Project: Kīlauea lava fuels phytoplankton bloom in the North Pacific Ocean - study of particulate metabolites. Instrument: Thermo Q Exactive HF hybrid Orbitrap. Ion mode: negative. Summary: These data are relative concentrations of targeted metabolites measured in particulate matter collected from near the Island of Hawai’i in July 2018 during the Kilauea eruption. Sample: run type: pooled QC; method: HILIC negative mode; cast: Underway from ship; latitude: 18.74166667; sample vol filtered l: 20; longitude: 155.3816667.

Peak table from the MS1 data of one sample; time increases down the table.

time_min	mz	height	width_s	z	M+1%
7.24	117.040	9.8e4	8	-	-
7.24	115.039	7.9e4	73	-	-
7.24	140.965	7.8e4	47	-	-
7.26	237.871	8.7e4	27	-	-
7.26	244.131	5.6e4	12	-	-
7.28	180.052	1.7e5	17	-	-
7.28	102.988	8.4e4	24	-	-
7.28	428.837	6.1e4	6	-	-
7.28	129.091	5.8e4	6	-	-
7.29	138.030	9.5e4	10	-	-
7.31	227.747	1.3e5	14	-	-
7.31	72.992	1.1e5	73	-	-
7.32	299.125	9.2e4	23	-	-
7.35	109.040	1.7e5	22	-	-
7.35	161.045	1.1e5	21	-	-
7.35	226.108	6.5e4	10	-	-
7.38	60.979	1.0e5	15	-	-
7.38	135.029	9.7e4	28	-	-
7.40	138.019	7.5e4	19	-	-
7.40	311.169	7.5e4	12	-	-
7.40	343.064	7.1e4	10	-	-
7.40	473.283	6.4e4	9	-	-
7.41	178.071	2.1e5	16	-	-
7.41	164.035	1.9e5	20	-	-
7.41	159.077	1.5e5	9	-	-
7.41	160.061	9.8e4	7	-	-
7.41	174.961	6.2e4	7	-	-
7.43	184.007	8.9e4	38	-	-
7.43	426.839	8.3e4	15	-	-
7.44	125.899	1.6e5	34	-	-
7.46	131.083	2.7e5	17	-	-
7.46	227.751	1.4e5	38	-	-
7.46	61.004	1.0e5	27	-	-
7.46	117.091	5.5e4	8	-	-
7.47	78.966	1.6e5	68	-	-
7.49	199.170	1.1e5	17	-	-
7.50	338.910	7.3e4	20	-	-
7.52	95.983	3.3e5	13	-	-
7.52	128.993	2.0e5	15	-	-
7.52	106.980	2.0e5	30	-	-
7.52	125.990	8.7e4	16	-	-
7.55	298.957	1.8e5	13	-	-
7.55	108.986	1.6e5	10	-	-
7.55	171.138	7.4e4	5	-	-
7.57	302.001	1.6e5	11	-	-
7.58	84.008	1.0e5	51	-	-
7.58	137.027	6.6e4	7	-	-
7.61	266.090	1.2e5	10	-	-
7.63	61.027	2.5e5	11	-	-
7.63	228.070	1.0e5	62	-	-
7.64	61.036	1.9e5	43	-	-
7.64	60.975	1.0e5	5	-	-
7.64	238.870	7.7e4	13	-	-
7.66	60.967	1.7e5	18	-	-
7.66	292.892	1.4e5	51	-	-
7.66	227.746	1.4e5	61	-	-
7.67	93.033	3.3e5	8	-	-
7.67	162.041	3.1e5	23	-	-
7.67	61.017	2.7e5	5	-	-
7.67	272.884	1.1e5	47	-	-
7.67	210.932	8.7e4	17	-	-
7.69	328.906	9.5e4	17	-	-
7.69	311.169	7.0e4	13	-	-
7.71	214.080	2.9e5	46	-	-
7.71	60.957	2.4e5	33	-	-
7.71	211.282	9.0e4	20	-	-
7.72	60.947	2.4e5	43	-	-
7.74	338.910	1.0e5	7	-	-
7.74	92.024	8.4e4	9	-	-
7.74	148.043	7.9e4	10	-	-
7.74	135.030	7.6e4	10	-	-
7.75	133.984	8.3e4	22	-	-
7.75	190.974	6.8e4	8	-	-
7.77	109.005	2.0e5	13	-	-
7.77	108.986	1.0e5	15	-	-
7.77	234.872	8.8e4	13	-	-
7.77	300.964	7.9e4	10	-	-
7.80	140.965	8.1e4	7	-	-
7.80	233.155	7.3e4	6	-	-
7.81	112.998	7.7e4	12	-	-
7.83	192.911	8.1e4	8	-	-
7.84	107.035	2.5e5	28	-	-
7.84	101.060	1.5e5	163	-	-
7.86	267.074	3.0e5	18	-	-
7.86	199.170	6.8e4	17	-	-
7.88	376.935	9.4e4	11	-	-
7.89	155.001	1.9e5	11	-	-
7.89	146.024	8.3e4	8	-	-
7.89	338.910	7.8e4	13	-	-
7.91	61.027	2.1e5	49	-	-
7.91	190.975	1.1e5	6	-	-
7.91	237.871	8.3e4	15	-	-
7.92	102.055	1.8e5	32	-	-
7.92	348.870	1.5e5	58	-	-
7.94	116.933	3.0e5	82	-	-
7.94	61.009	1.3e5	22	-	-
7.94	101.023	6.8e4	8	-	-
7.99	72.992	1.3e5	57	-	-
7.99	60.974	1.2e5	18	-	-
7.99	98.024	1.1e5	31	-	-
